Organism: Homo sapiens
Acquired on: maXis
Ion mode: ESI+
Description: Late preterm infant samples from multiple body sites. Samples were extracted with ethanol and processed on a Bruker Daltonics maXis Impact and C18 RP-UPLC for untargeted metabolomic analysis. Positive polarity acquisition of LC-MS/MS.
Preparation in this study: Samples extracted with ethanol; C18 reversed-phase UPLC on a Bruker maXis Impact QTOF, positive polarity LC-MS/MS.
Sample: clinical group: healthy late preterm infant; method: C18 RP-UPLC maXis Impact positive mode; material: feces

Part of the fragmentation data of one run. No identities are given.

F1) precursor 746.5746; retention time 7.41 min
71.087|6.5  85.104|14.7  89.062|57.2  90.066|5.7  113.135|14.5  117.094|7.2  127.152|9.5  133.089|100.0  134.092|11.5  177.115|66.2  178.119|9.8  183.215|19.4  184.077|5.5  221.143|16.9  227.241|8.5  271.267|9.2  315.293|8.7  316.299|7.3  547.342|9.1  729.554|21.8  730.546|13.5  746.573|48.9

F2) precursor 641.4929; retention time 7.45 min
71.087|3.5  85.103|4.6  89.062|19.8  117.093|4.2  133.089|27.5  177.117|10.0  183.213|3.4  325.204|100.0  326.206|15.2  327.210|4.4  337.111|66.2  338.114|15.0  641.493|3.4

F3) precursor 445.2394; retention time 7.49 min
179.071|5.0  259.038|4.3  315.102|6.4  333.112|3.1  389.174|6.6  443.341|100.0  445.240|15.0

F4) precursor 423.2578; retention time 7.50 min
134.987|11.9  152.998|50.1  162.982|33.0  180.993|100.0  199.004|18.0  237.056|6.6

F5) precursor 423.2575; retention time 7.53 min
89.061|4.0  134.985|8.0  152.997|49.3  162.982|35.2  180.993|100.0  181.997|9.1  199.004|16.2  237.055|4.5

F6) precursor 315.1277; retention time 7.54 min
105.036|34.7  106.038|3.4  149.062|100.0  150.066|11.1

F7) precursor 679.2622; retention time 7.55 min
184.077|7.7  337.110|47.4  338.114|7.8  365.142|100.0  366.145|21.7  367.148|3.4  677.487|28.6

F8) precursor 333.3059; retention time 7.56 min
105.035|33.9  106.035|3.3  149.062|100.0  150.067|11.7  197.015|3.8  215.026|7.6

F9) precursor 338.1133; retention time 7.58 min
207.057|14.7  233.073|11.9  251.083|14.8  277.100|14.8  338.115|100.0

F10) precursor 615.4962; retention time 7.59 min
71.088|4.8  85.101|7.0  89.062|47.7  113.135|4.7  117.093|5.5  127.150|6.9  131.073|5.7  133.089|100.0  177.116|57.3  183.215|18.2  184.216|6.2  221.142|9.0  265.168|6.6  271.269|11.8  283.182|5.8  315.293|5.9  337.111|4.6  371.232|5.7  415.260|21.4  597.466|21.3  598.475|13.2  615.501|4.9

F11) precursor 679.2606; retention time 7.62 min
184.077|7.6  337.110|57.3  338.113|11.2  365.142|100.0  366.147|23.6  367.148|5.1  677.494|16.4

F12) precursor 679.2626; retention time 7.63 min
184.077|4.7  337.110|58.3  338.114|10.1  365.141|100.0  366.145|23.3  367.148|4.2  677.490|17.7

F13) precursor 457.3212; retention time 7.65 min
105.038|55.2  149.061|100.0  207.177|30.8  215.028|45.2  229.161|41.2  337.214|50.8  455.349|32.0

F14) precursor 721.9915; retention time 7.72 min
85.106|7.8  89.062|47.8  124.085|14.7  133.089|100.0  144.080|25.6  166.094|25.2  177.116|45.2  184.076|26.2  188.104|17.6  210.121|8.5  221.143|20.1  254.153|9.1  308.237|11.9  329.313|12.9  333.191|29.9  337.110|19.1  377.221|17.3  419.231|9.2  421.246|10.5  701.414|8.2

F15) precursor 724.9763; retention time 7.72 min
89.061|12.4  117.093|1.8  133.089|9.0  144.078|3.8  166.093|5.3  177.114|7.0  184.078|2.3  188.109|2.7  210.125|2.4  221.143|3.6  232.136|2.3  333.194|3.8  337.108|4.4  377.223|3.0  399.078|1.7  710.945|1.9  721.519|10.7  721.961|3.2  722.523|14.9  724.972|100.0

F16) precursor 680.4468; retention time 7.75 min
89.062|4.7  133.087|7.1  144.081|5.0  177.117|4.9  184.076|5.4  337.110|54.7  338.115|9.9  365.141|100.0  366.145|19.6  367.149|3.1  677.438|3.8  677.490|10.5  678.497|4.9  680.443|96.8

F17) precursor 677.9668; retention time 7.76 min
89.062|6.1  133.090|8.1  144.081|5.9  166.093|3.3  177.115|7.9  184.077|10.6  337.109|49.8  338.114|8.1  365.141|100.0  366.144|18.7

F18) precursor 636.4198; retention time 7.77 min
89.062|6.2  102.069|0.9  133.089|7.2  144.080|4.3  166.094|2.4  177.116|5.4  188.105|2.1  210.122|0.9  221.142|1.8  289.168|1.9  333.194|1.7  337.110|2.6  375.204|1.4  377.216|2.1  413.297|0.8  421.250|0.8  633.406|5.5  633.466|9.5  633.908|3.0  634.416|2.2  634.467|2.6  636.417|100.0

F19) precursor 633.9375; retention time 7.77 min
80.058|10.8  85.104|9.9  87.046|9.6  89.062|64.9  117.094|13.8  124.084|9.9  133.088|100.0  144.080|47.7  166.094|49.5  177.114|54.4  188.107|26.9  210.122|14.7  221.141|16.8  264.269|9.1  289.164|14.9  333.196|28.1  335.197|10.3  337.107|36.9  377.219|37.9  419.223|9.5  613.346|11.2  631.299|11.3

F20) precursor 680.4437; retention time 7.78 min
89.062|3.8  184.077|7.1  337.110|49.1  338.112|9.3  365.142|100.0  366.145|22.3  367.147|3.1  677.492|18.0  678.494|5.8  680.445|29.3

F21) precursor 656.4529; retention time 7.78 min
80.056|10.4  89.061|46.2  99.119|9.0  102.071|13.5  117.094|9.1  133.087|74.8  144.080|34.6  166.092|28.0  177.115|63.3  188.103|8.8  197.229|9.2  221.142|23.6  289.166|12.3  333.189|21.2  337.108|100.0  338.111|97.5  339.114|61.1  377.221|24.9  421.251|8.9  457.335|10.6  592.393|9.6  613.355|10.5

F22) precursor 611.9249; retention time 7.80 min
85.105|9.7  89.061|56.9  124.085|6.5  133.089|100.0  134.087|7.8  144.079|32.7  155.106|9.4  166.093|24.1  177.115|53.8  178.120|10.7  188.107|14.7  210.119|7.3  221.143|11.2  243.124|6.7  289.164|8.5  333.195|21.1  375.208|11.2  377.213|17.7  413.293|7.1  427.307|7.4  569.318|9.1  609.357|12.4

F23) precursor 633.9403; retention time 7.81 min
89.061|47.7  102.071|19.5  133.089|78.1  144.079|33.1  166.092|20.7  177.116|60.5  188.103|17.8  264.276|15.9  337.107|100.0  377.222|33.1  578.362|16.7

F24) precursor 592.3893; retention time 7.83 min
83.086|0.9  89.060|3.4  133.089|6.4  134.090|0.8  144.081|4.0  166.094|2.3  177.116|4.2  221.144|0.9  289.168|1.2  333.191|2.3  337.108|1.5  377.219|2.2  421.248|0.8  567.368|0.9  567.871|0.8  569.319|0.8  589.378|7.4  589.437|19.4  589.884|2.0  590.441|9.5  590.883|1.0  592.389|100.0

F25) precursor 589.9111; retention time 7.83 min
89.062|76.1  117.093|11.8  133.089|100.0  144.077|27.3  166.092|28.3  177.115|76.4  188.108|17.6  221.141|15.6  289.163|13.8  333.196|29.0  337.112|22.6  377.221|28.6  419.224|12.3  427.312|11.6  569.312|10.4  588.349|11.9

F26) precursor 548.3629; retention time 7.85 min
89.061|3.9  117.092|1.3  133.088|6.8  144.079|3.8  166.094|2.5  177.114|6.4  221.139|1.3  233.085|2.6  289.168|1.6  333.192|1.9  337.111|14.7  338.113|4.8  377.222|2.5  413.326|1.1  523.337|1.1  525.296|1.3  545.353|6.6  545.410|16.4  545.860|3.9  546.362|2.6  546.413|6.7  548.363|100.0

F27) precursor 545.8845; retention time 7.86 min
89.062|38.5  97.105|6.0  102.070|13.9  117.089|5.8  124.085|5.7  133.089|48.4  144.079|20.5  166.092|9.8  177.113|27.6  188.106|10.8  221.141|8.0  233.080|14.3  333.196|11.2  337.110|100.0  338.114|24.8  377.218|14.2  544.321|5.4

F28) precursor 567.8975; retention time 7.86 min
89.061|41.2  133.089|100.0  144.079|46.0  149.065|17.5  177.116|35.1  188.113|19.4  221.141|17.8  251.134|21.0  333.194|20.7  337.121|21.9  377.233|19.8  511.304|23.5

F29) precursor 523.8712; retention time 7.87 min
80.056|13.6  89.061|43.0  124.084|16.9  133.088|100.0  144.078|31.2  177.116|32.7  221.140|21.9  289.161|18.1  333.193|38.7  337.115|15.6  341.313|17.3  375.201|17.9  377.221|19.1  419.231|20.3  421.251|12.6

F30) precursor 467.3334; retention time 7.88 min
118.067|4.7  130.066|4.8  132.083|6.7  133.089|3.8  144.084|8.4  146.062|19.4  159.094|39.3  160.099|4.9  170.065|6.0  188.074|100.0  189.075|19.2  205.101|13.2  215.024|5.5  465.345|6.7

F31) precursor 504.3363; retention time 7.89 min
89.062|5.3  133.087|14.1  144.080|4.8  166.093|4.2  177.114|6.1  197.014|2.9  333.195|3.9  501.336|10.9  501.382|48.5  501.832|10.5  502.387|21.1  504.335|100.0

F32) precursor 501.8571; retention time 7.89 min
102.068|32.7  133.089|100.0  144.081|35.0  221.143|43.5  333.191|33.7  337.113|30.4  377.221|29.7

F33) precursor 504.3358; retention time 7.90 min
89.061|5.8  90.067|4.0  133.092|4.8  289.169|3.1  333.188|3.6  337.110|4.4  501.325|12.3  501.384|53.0  501.828|5.1  502.329|4.9  502.388|22.1  504.336|100.0

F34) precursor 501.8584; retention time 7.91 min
89.061|64.2  133.086|100.0  144.080|91.9  333.198|51.4  499.380|79.1

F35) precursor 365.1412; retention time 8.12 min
105.035|4.7  243.103|7.2  319.202|3.2  337.211|11.1  365.141|100.0

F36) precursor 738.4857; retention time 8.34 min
89.062|6.1  133.088|13.1  184.076|16.2  337.111|9.8  365.136|5.2  421.238|4.5  735.528|8.9  738.487|100.0

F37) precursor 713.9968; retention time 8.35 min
87.047|33.9  89.062|59.1  133.089|100.0  144.079|49.8  177.115|38.9  280.267|26.9  337.110|52.1  399.214|69.4  693.659|42.8

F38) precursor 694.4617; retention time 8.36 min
89.062|2.8  133.088|9.5  144.079|3.9  166.091|4.3  177.116|3.3  184.075|9.1  210.121|2.7  337.107|6.2  365.141|4.3  419.223|3.0  691.506|4.2  692.507|2.9  694.458|100.0

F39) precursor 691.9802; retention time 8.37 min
89.062|23.0  133.087|23.5  134.089|10.6  144.080|22.0  177.114|16.2  184.076|100.0  185.079|9.1  188.106|8.0  337.108|12.8  365.141|16.9  377.213|10.7

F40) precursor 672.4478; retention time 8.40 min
89.062|4.8  133.089|9.5  144.080|6.9  149.060|2.8  166.094|5.2  177.114|3.1  184.076|4.4  333.189|3.5  337.108|5.9  365.144|3.5  672.445|100.0

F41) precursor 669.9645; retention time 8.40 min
89.062|64.6  133.086|80.9  144.079|60.9  177.115|89.7  283.266|60.4  337.108|100.0  377.219|40.5

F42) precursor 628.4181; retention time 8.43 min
89.062|3.2  95.089|2.1  133.086|6.0  144.078|3.4  166.091|2.3  177.114|5.5  337.111|4.7  365.144|2.8  625.047|2.1  625.418|2.1  625.902|2.3  628.417|100.0

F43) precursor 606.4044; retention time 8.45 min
89.059|2.5  133.087|6.0  166.090|2.2  177.119|3.7  337.111|2.8  351.291|2.3  365.146|4.2  366.143|2.3  413.295|2.4  603.444|5.1  606.404|100.0

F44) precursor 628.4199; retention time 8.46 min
337.110|6.2  351.297|4.8  625.400|4.4  625.922|4.2  628.418|100.0

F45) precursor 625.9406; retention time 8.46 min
540.012|6.3  541.017|9.0  559.024|3.7  622.035|29.9  623.037|100.0  624.042|19.3

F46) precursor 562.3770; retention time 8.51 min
89.062|6.2  233.084|10.9  337.106|7.3  559.148|6.6  559.428|5.5  560.136|4.8  560.431|3.9  562.377|100.0

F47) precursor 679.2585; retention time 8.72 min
337.109|45.3  338.113|10.4  365.140|100.0  366.144|20.8

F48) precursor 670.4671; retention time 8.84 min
115.078|5.5  117.094|8.6  262.259|9.5  280.265|9.5  337.111|12.2  631.174|5.6  650.613|12.5  668.620|6.5  670.465|100.0

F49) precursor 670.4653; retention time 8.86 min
262.259|6.3  264.275|5.6  280.263|5.4  298.274|9.5  311.297|5.0  337.107|12.6  365.141|6.2  389.257|4.9  447.294|7.6  632.607|9.0  650.622|10.0  668.620|5.5  670.465|100.0

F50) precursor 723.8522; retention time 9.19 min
117.092|50.3  157.126|28.7  175.134|60.8  184.077|100.0  215.152|31.5  337.110|24.5  380.253|39.6  389.254|49.2  409.266|53.9  409.777|27.7  438.294|64.4  447.297|49.7  467.327|36.4  496.334|72.0  505.344|50.8  525.350|34.7  542.489|45.0  563.388|31.7  564.382|25.2  621.423|32.2  666.488|26.6  679.462|35.7

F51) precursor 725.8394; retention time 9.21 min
99.082|5.5  117.093|5.4  175.135|6.5  184.077|20.5  186.127|4.3  342.219|5.0  365.139|4.3  389.256|8.4  409.272|7.7  438.292|7.2  447.298|10.3  448.304|4.1  467.320|4.8  467.813|4.1  496.837|4.8  505.340|13.2  525.351|4.1  525.854|4.8  542.497|7.6  679.467|7.2  680.472|6.2  725.839|100.0

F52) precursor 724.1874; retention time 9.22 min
117.093|66.6  175.135|45.0  184.076|100.0  186.125|28.5  233.177|32.5  337.107|30.2  351.226|41.1  371.248|26.7  380.249|47.8  389.252|85.2  409.267|48.3  438.295|50.6  438.799|38.7  447.296|75.4  467.316|45.7  496.335|55.5  505.338|50.6  525.365|39.0  542.499|27.8  563.381|30.4  583.401|29.9  679.467|50.1

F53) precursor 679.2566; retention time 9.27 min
337.108|42.6  338.110|9.2  365.139|100.0  366.143|19.6  367.145|3.2

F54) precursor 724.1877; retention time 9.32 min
115.078|46.4  117.091|65.5  175.135|49.7  184.073|100.0  186.130|36.7  233.180|51.7  337.109|70.6  351.230|48.3  380.252|37.6  389.257|65.5  409.270|51.2  409.778|33.2  438.291|68.4  447.298|80.0  467.317|85.9  496.332|59.3  505.337|94.3  563.383|41.5  583.394|31.6  621.418|40.4  679.472|69.0  680.463|36.9

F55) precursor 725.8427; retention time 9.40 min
117.092|4.5  157.123|4.9  175.134|6.1  184.074|9.8  233.176|4.3  313.201|7.1  337.109|4.4  380.249|5.6  389.251|7.0  409.271|7.8  409.769|3.9  438.289|8.3  467.315|5.8  496.333|9.9  496.836|4.1  505.340|9.3  525.359|7.9  563.377|6.4  621.417|7.4  679.467|8.2  680.469|4.8  725.839|100.0

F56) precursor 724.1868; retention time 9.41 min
117.092|72.4  157.121|38.3  175.136|50.3  184.075|93.6  233.176|56.9  351.226|41.0  371.247|36.5  380.250|70.3  389.255|86.2  409.268|85.1  438.290|68.8  438.789|36.7  447.296|100.0  467.308|70.8  496.335|75.3  496.842|47.4  505.340|44.7  525.357|47.9  563.386|55.3  583.399|37.9  621.424|73.4  679.464|65.6

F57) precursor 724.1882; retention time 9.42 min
99.083|44.3  115.075|48.6  117.093|78.1  175.135|44.9  184.075|100.0  351.230|64.8  380.249|52.1  380.755|43.6  389.256|64.6  409.270|69.9  438.293|78.9  438.794|64.5  447.297|85.9  467.314|57.4  496.332|58.8  505.338|66.4  525.361|58.4  554.374|41.0  563.380|56.1  564.376|42.8  621.427|57.4  679.468|67.4

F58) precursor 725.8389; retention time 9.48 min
117.093|9.3  175.133|5.2  184.075|7.3  233.176|4.8  380.252|4.9  380.751|4.6  389.250|8.6  409.271|10.5  438.293|12.7  447.294|8.3  467.313|8.8  467.815|4.9  496.332|6.6  496.836|5.1  505.345|6.3  554.383|4.5  563.382|8.0  583.393|4.4  583.897|5.0  621.423|7.6  679.465|5.6  725.840|100.0

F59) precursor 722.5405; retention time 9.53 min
117.093|75.2  157.105|41.9  157.126|34.2  175.135|55.3  184.075|100.0  380.253|44.8  389.255|69.9  409.270|95.8  409.771|56.0  438.292|60.5  438.798|62.0  447.295|63.1  467.312|95.2  467.813|76.1  496.337|71.0  496.836|53.3  505.339|50.3  525.357|68.0  525.858|61.1  563.383|53.8  621.422|71.0  679.467|78.5

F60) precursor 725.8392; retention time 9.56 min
117.091|8.9  184.074|6.7  313.202|5.7  351.226|4.1  380.248|5.4  389.255|6.4  409.268|10.2  438.291|10.7  447.296|10.6  448.304|4.5  467.315|8.4  467.814|4.0  496.337|8.2  496.833|6.4  505.336|6.9  525.354|5.1  525.853|6.8  563.378|7.5  583.401|4.7  621.420|9.0  679.473|7.4  725.838|100.0

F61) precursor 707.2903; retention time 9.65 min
87.044|4.6  99.081|3.5  108.087|9.8  115.076|6.1  117.092|11.6  137.109|9.2  157.126|5.8  166.129|3.6  175.135|15.5  184.075|100.0  185.077|6.9  233.176|5.2  365.139|84.2  366.144|17.5  447.300|3.3  563.383|3.3  705.471|3.2

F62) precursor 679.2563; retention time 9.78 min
337.108|49.4  338.109|10.2  365.138|100.0  366.142|20.9  367.146|3.7

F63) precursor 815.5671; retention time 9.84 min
99.081|2.1  117.091|6.1  125.004|2.5  157.123|2.6  175.135|6.1  184.075|21.5  185.081|2.1  186.125|5.3  233.174|3.9  337.107|5.3  389.253|7.4  447.298|8.1  505.339|7.0  506.338|3.2  563.386|6.0  619.402|2.0  621.428|6.5  679.458|3.9  737.498|5.6  738.521|2.1  795.549|3.9  815.570|100.0
